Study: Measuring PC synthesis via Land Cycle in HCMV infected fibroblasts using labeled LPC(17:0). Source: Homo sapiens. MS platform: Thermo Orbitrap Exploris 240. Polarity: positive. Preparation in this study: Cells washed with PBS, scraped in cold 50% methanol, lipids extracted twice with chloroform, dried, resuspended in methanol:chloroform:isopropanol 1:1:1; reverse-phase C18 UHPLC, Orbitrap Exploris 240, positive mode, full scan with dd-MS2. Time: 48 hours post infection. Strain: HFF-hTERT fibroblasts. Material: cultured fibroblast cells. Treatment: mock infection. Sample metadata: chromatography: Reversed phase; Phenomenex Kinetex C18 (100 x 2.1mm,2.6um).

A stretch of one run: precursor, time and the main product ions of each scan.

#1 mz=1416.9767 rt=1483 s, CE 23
178.032 | 55; 202.089 | 100; 216.268 | 53; 288.257 | 47; 382.687 | 50; 440.330 | 56; 492.834 | 54; 510.901 | 50; 539.889 | 55; 561.927 | 49; 774.650 | 63; 835.144 | 62; 854.851 | 55

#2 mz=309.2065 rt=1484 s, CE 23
54.046 | 84; 126.137 | 89; 144.127 | 90; 188.061 | 92; 300.816 | 100

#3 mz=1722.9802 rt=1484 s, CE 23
178.612 | 83; 221.288 | 78; 222.150 | 83; 233.812 | 83; 372.085 | 86; 429.741 | 79; 429.859 | 89; 702.762 | 100; 752.068 | 93

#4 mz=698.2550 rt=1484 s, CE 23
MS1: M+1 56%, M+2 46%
84.046 | 44; 88.013 | 47; 239.095 | 100; 295.104 | 83; 350.731 | 43; 369.123 | 95; 509.027 | 44

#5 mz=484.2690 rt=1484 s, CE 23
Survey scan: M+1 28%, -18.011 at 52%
175.997 | 83; 211.824 | 79; 248.746 | 90; 438.257 | 86; 484.275 | 100

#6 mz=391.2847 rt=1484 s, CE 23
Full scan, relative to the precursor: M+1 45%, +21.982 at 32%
60.897 | 44; 81.957 | 47; 153.129 | 46; 153.934 | 51; 202.066 | 91; 202.089 | 100; 302.901 | 51; 328.221 | 51; 366.281 | 46; 387.419 | 52

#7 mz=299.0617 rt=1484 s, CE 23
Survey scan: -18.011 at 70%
202.066 | 100; 225.128 | 66; 264.922 | 51

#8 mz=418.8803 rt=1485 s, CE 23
80.100 | 100; 128.031 | 81; 171.130 | 87; 218.192 | 99; 398.989 | 98

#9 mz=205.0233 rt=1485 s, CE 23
49.922 | 13; 55.029 | 12; 88.978 | 32; 154.086 | 12; 202.089 | 24; 205.023 | 100

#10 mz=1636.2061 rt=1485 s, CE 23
165.999 | 94; 536.035 | 80; 556.070 | 78; 557.549 | 100; 850.214 | 100; 934.981 | 85

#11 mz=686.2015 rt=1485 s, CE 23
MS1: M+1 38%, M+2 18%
77.908 | 19; 97.903 | 21; 97.907 | 21; 190.924 | 17; 202.066 | 30; 239.095 | 25; 297.903 | 17; 358.068 | 32; 429.089 | 34; 430.089 | 56; 431.087 | 100; 432.088 | 61; 579.559 | 20

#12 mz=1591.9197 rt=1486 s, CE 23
207.412 | 83; 244.125 | 81; 343.302 | 87; 362.286 | 100; 606.352 | 88; 625.439 | 99; 736.020 | 92

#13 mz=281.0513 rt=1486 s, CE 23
141.979 | 48; 202.066 | 100; 260.932 | 47; 281.052 | 70

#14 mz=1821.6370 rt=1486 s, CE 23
165.506 | 51; 181.258 | 50; 192.876 | 44; 202.089 | 100; 218.227 | 53; 251.330 | 54; 257.971 | 48; 274.578 | 45; 280.829 | 51; 309.662 | 49; 330.712 | 48; 347.359 | 54; 387.290 | 48; 410.250 | 48; 653.856 | 62; 1620.428 | 62

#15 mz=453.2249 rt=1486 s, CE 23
109.091 | 23; 119.159 | 21; 178.106 | 21; 236.164 | 23; 262.066 | 25; 324.729 | 22; 332.110 | 23; 359.997 | 23; 453.226 | 100

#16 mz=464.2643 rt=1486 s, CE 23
56.891 | 52; 200.064 | 45; 202.066 | 100; 252.880 | 57; 324.082 | 43; 346.372 | 49; 395.952 | 56

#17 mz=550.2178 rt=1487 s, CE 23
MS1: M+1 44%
77.003 | 75; 169.788 | 84; 202.193 | 88; 237.042 | 84; 245.158 | 92; 280.853 | 90; 402.807 | 97; 444.131 | 100

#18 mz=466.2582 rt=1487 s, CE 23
50.509 | 86; 51.658 | 89; 58.095 | 100; 69.897 | 88; 85.730 | 88; 122.247 | 96; 128.086 | 84; 318.598 | 88

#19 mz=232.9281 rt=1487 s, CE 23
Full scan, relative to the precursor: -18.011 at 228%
66.888 | 100

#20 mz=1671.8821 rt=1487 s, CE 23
155.391 | 100; 187.250 | 61; 196.669 | 74; 268.158 | 66; 315.790 | 69; 515.504 | 77; 737.449 | 78; 809.893 | 79; 1025.401 | 77; 1457.309 | 77; 1480.187 | 67; 1484.255 | 87

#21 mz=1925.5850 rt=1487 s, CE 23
181.689 | 84; 200.250 | 100; 206.148 | 85; 240.321 | 78; 271.188 | 87; 305.817 | 81; 382.867 | 87; 606.950 | 91; 828.425 | 88; 1124.051 | 81

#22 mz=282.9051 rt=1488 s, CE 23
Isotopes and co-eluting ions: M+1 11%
52.253 | 90; 56.684 | 89; 70.794 | 98; 77.873 | 82; 78.896 | 99; 88.226 | 100; 109.246 | 91; 116.797 | 86

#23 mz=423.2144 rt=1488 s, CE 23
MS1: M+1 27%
83.052 | 8; 87.982 | 8; 92.068 | 8; 96.013 | 9; 266.137 | 8; 413.032 | 8; 423.214 | 100

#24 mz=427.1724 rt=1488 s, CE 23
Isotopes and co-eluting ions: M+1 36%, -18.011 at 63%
137.051 | 19; 151.051 | 16; 156.987 | 16; 166.009 | 15; 180.090 | 16; 427.172 | 100

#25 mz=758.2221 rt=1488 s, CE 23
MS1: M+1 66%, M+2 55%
107.967 | 5; 149.045 | 9; 167.055 | 6; 221.085 | 19; 225.043 | 7; 239.095 | 19; 281.051 | 31; 295.104 | 6; 299.062 | 100; 335.118 | 5; 341.019 | 10; 344.267 | 5; 355.070 | 39; 359.029 | 39; 415.036 | 41; 429.088 | 51; 503.107 | 49; 758.224 | 8

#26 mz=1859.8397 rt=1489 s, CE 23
202.089 | 100; 272.496 | 63; 318.632 | 45; 504.956 | 53; 520.958 | 56; 766.663 | 56; 840.016 | 67; 853.685 | 59; 1028.937 | 55; 1486.207 | 70; 1768.504 | 56

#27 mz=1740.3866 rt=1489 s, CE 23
162.506 | 56; 169.486 | 54; 199.055 | 57; 202.066 | 100; 202.089 | 98; 265.082 | 57; 271.004 | 59; 292.324 | 53; 332.765 | 60; 443.861 | 55; 491.590 | 53; 539.309 | 60; 616.140 | 55; 751.867 | 62

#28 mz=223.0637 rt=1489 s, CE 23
56.967 | 14; 195.167 | 15; 209.205 | 15; 223.064 | 100

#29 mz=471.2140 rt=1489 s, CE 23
56.040 | 32; 75.099 | 28; 148.111 | 29; 165.856 | 28; 202.066 | 53; 374.154 | 27; 471.214 | 100

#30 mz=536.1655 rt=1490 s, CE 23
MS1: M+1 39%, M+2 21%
66.941 | 20; 83.075 | 20; 167.055 | 32; 238.927 | 24; 281.051 | 32; 299.062 | 100; 314.850 | 25; 415.036 | 29; 503.106 | 44

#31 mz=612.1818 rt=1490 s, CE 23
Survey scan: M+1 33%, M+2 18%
120.988 | 49; 202.089 | 98; 232.180 | 47; 261.075 | 60; 355.070 | 100; 356.070 | 83; 357.068 | 81; 358.069 | 69; 406.357 | 48; 491.981 | 51

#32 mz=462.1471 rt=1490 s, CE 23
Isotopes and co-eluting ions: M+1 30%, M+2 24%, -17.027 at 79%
56.033 | 87; 110.113 | 97; 123.144 | 100; 141.900 | 77; 214.168 | 93; 273.187 | 85; 369.420 | 88

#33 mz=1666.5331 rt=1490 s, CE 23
155.754 | 50; 170.044 | 48; 175.954 | 47; 195.760 | 58; 202.089 | 100; 295.111 | 54; 302.183 | 52; 333.586 | 47; 412.637 | 59; 729.756 | 54; 752.226 | 45; 822.370 | 54; 870.794 | 56; 984.680 | 50; 989.750 | 56; 1178.191 | 52; 1225.781 | 59; 1385.246 | 55

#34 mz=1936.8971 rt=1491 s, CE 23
155.512 | 89; 180.788 | 95; 189.054 | 79; 212.145 | 84; 359.325 | 93; 863.041 | 94; 1147.997 | 85; 1626.124 | 100; 1759.691 | 97

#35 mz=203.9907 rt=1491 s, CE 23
60.018 | 12; 70.012 | 12; 167.132 | 11; 203.990 | 100

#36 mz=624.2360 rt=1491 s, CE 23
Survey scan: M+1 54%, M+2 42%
89.863 | 79; 138.897 | 92; 218.821 | 79; 225.965 | 79; 369.123 | 100

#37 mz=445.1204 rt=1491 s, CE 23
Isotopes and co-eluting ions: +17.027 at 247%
87.876 | 56; 104.090 | 52; 234.202 | 57; 252.120 | 59; 359.030 | 100; 376.099 | 48; 406.697 | 50

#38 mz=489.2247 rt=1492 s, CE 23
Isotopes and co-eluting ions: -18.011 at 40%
53.977 | 6; 83.118 | 7; 89.925 | 7; 152.945 | 8; 155.056 | 8; 252.732 | 7; 274.886 | 7; 489.225 | 100

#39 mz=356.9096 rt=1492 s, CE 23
86.025 | 50; 102.078 | 56; 112.037 | 54; 183.981 | 51; 202.066 | 100; 220.062 | 54; 269.854 | 60

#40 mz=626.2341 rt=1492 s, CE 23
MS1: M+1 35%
187.237 | 88; 311.146 | 100; 335.168 | 97; 577.327 | 92

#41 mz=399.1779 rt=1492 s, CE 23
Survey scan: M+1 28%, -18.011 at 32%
52.893 | 3; 181.986 | 3; 209.147 | 2; 399.177 | 100

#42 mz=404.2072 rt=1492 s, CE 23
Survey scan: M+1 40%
55.923 | 52; 156.830 | 56; 202.089 | 100; 248.838 | 60; 377.892 | 61

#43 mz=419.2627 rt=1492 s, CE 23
71.980 | 93; 92.024 | 94; 340.223 | 100; 373.067 | 91; 412.011 | 97

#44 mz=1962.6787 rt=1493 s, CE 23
163.605 | 50; 169.986 | 52; 192.628 | 63; 202.089 | 100; 397.387 | 52; 449.616 | 50; 488.120 | 50; 608.035 | 60; 1402.467 | 63

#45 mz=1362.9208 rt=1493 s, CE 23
202.089 | 100; 206.103 | 53; 349.797 | 52; 382.900 | 55; 531.336 | 52; 900.046 | 69; 928.983 | 53; 1273.269 | 58

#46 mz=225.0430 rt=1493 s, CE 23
50.022 | 41; 65.932 | 32; 178.787 | 35; 202.066 | 61; 225.043 | 100

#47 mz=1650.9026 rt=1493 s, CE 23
202.640 | 75; 323.069 | 88; 484.496 | 97; 551.084 | 83; 632.335 | 98; 1109.868 | 100

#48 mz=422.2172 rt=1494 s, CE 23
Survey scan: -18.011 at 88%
53.162 | 87; 56.338 | 95; 66.128 | 89; 74.345 | 96; 83.785 | 89; 85.576 | 85; 92.957 | 100; 102.765 | 100; 165.876 | 92; 176.185 | 96; 259.411 | 88

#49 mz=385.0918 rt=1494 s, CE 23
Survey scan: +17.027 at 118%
94.937 | 12; 113.844 | 13; 174.835 | 13; 202.066 | 24; 385.092 | 100

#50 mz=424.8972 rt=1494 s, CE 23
61.984 | 58; 65.954 | 64; 87.896 | 60; 99.107 | 48; 99.870 | 57; 121.123 | 60; 156.903 | 56; 157.978 | 62; 202.066 | 100; 292.106 | 56; 349.059 | 56

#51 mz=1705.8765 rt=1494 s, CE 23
157.488 | 71; 167.541 | 62; 227.278 | 64; 303.796 | 86; 321.843 | 78; 477.811 | 61; 539.455 | 69; 853.427 | 73; 895.710 | 63; 1258.384 | 79; 1414.224 | 81; 1441.391 | 100; 1451.346 | 67; 1464.276 | 75; 1596.781 | 80

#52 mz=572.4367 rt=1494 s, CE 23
143.891 | 52; 202.089 | 100; 374.079 | 62; 414.702 | 58; 493.340 | 67

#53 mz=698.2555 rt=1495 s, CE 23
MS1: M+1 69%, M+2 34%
202.089 | 91; 208.089 | 41; 239.095 | 100; 240.023 | 41; 255.843 | 46; 279.789 | 42; 295.103 | 71; 297.176 | 42; 311.329 | 45; 319.676 | 43; 369.122 | 89; 497.164 | 44; 553.169 | 53; 569.417 | 48

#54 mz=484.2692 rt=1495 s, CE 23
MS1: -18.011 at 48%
53.959 | 39; 56.048 | 36; 64.889 | 40; 132.068 | 43; 144.103 | 42; 202.089 | 62; 232.976 | 38; 259.866 | 46; 342.734 | 46; 386.694 | 48; 474.659 | 48; 484.274 | 100

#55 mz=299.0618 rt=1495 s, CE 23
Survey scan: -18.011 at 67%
53.985 | 76; 55.910 | 81; 88.918 | 77; 299.061 | 100

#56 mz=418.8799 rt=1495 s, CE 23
220.935 | 98; 221.128 | 98; 282.906 | 98; 349.426 | 91; 372.034 | 97; 384.873 | 100; 399.483 | 100

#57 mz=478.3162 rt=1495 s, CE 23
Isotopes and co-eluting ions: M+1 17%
94.045 | 92; 104.910 | 99; 123.148 | 83; 131.094 | 84; 155.179 | 85; 289.100 | 93; 393.724 | 79; 402.969 | 95; 460.505 | 87; 467.241 | 100

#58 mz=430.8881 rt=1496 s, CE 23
75.103 | 58; 76.936 | 56; 78.883 | 56; 202.089 | 91; 322.314 | 55; 361.027 | 100

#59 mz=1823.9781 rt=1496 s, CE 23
191.532 | 53; 202.089 | 100; 307.598 | 59; 775.150 | 62; 954.844 | 51

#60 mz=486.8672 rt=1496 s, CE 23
57.906 | 78; 58.038 | 75; 75.955 | 81; 139.915 | 83; 148.985 | 100; 167.078 | 81; 248.092 | 92; 352.378 | 90

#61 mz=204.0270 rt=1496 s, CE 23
64.992 | 18; 204.027 | 100

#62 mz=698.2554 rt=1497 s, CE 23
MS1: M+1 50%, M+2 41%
102.038 | 72; 212.072 | 100; 298.952 | 78; 467.059 | 89

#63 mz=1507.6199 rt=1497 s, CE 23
164.287 | 18; 195.760 | 19; 198.012 | 23; 202.066 | 28; 203.086 | 100; 216.824 | 20; 252.641 | 20; 362.745 | 21; 412.025 | 22; 421.537 | 19; 453.468 | 19; 521.746 | 22; 978.849 | 22

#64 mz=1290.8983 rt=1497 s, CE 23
202.089 | 100; 245.188 | 51; 262.764 | 47; 316.962 | 51; 326.038 | 52; 376.196 | 46; 379.130 | 48; 519.144 | 49; 670.205 | 47; 885.274 | 51; 1001.935 | 50; 1037.227 | 53; 1089.313 | 60; 1113.369 | 66

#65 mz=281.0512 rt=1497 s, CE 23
73.890 | 36; 77.998 | 33; 177.878 | 32; 281.051 | 100

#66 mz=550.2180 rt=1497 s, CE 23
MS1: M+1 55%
174.943 | 87; 205.781 | 100; 286.880 | 75; 410.384 | 79; 477.659 | 89; 520.895 | 85

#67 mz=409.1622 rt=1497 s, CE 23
51.400 | 24; 56.325 | 21; 60.769 | 23; 63.129 | 22; 74.971 | 24; 99.278 | 22; 104.765 | 22; 116.778 | 22; 145.567 | 24; 180.685 | 23; 184.278 | 23; 409.162 | 100

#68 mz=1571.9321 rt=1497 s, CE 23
170.845 | 65; 202.089 | 100; 210.585 | 62; 604.759 | 67; 685.539 | 71; 1299.476 | 67

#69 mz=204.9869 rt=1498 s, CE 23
88.978 | 36; 202.066 | 19; 204.987 | 100

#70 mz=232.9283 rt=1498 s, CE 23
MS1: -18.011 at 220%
81.940 | 100; 150.164 | 94; 207.081 | 89; 231.114 | 92

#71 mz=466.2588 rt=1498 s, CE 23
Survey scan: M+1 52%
63.086 | 74; 71.940 | 80; 73.107 | 79; 73.952 | 73; 90.036 | 84; 188.789 | 87; 212.263 | 100; 241.862 | 77; 329.369 | 94; 398.868 | 75

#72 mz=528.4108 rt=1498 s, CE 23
74.719 | 85; 89.483 | 77; 98.524 | 90; 185.584 | 93; 217.963 | 90; 352.576 | 100; 370.987 | 83; 373.369 | 85

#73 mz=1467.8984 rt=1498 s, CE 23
163.833 | 62; 202.089 | 100; 255.109 | 70; 412.449 | 57; 480.291 | 64; 556.308 | 60; 880.378 | 65

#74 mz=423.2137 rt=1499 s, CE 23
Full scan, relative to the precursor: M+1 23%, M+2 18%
50.494 | 9; 51.215 | 11; 59.179 | 9; 65.386 | 10; 70.176 | 10; 89.814 | 9; 238.847 | 11; 309.373 | 10; 423.215 | 100
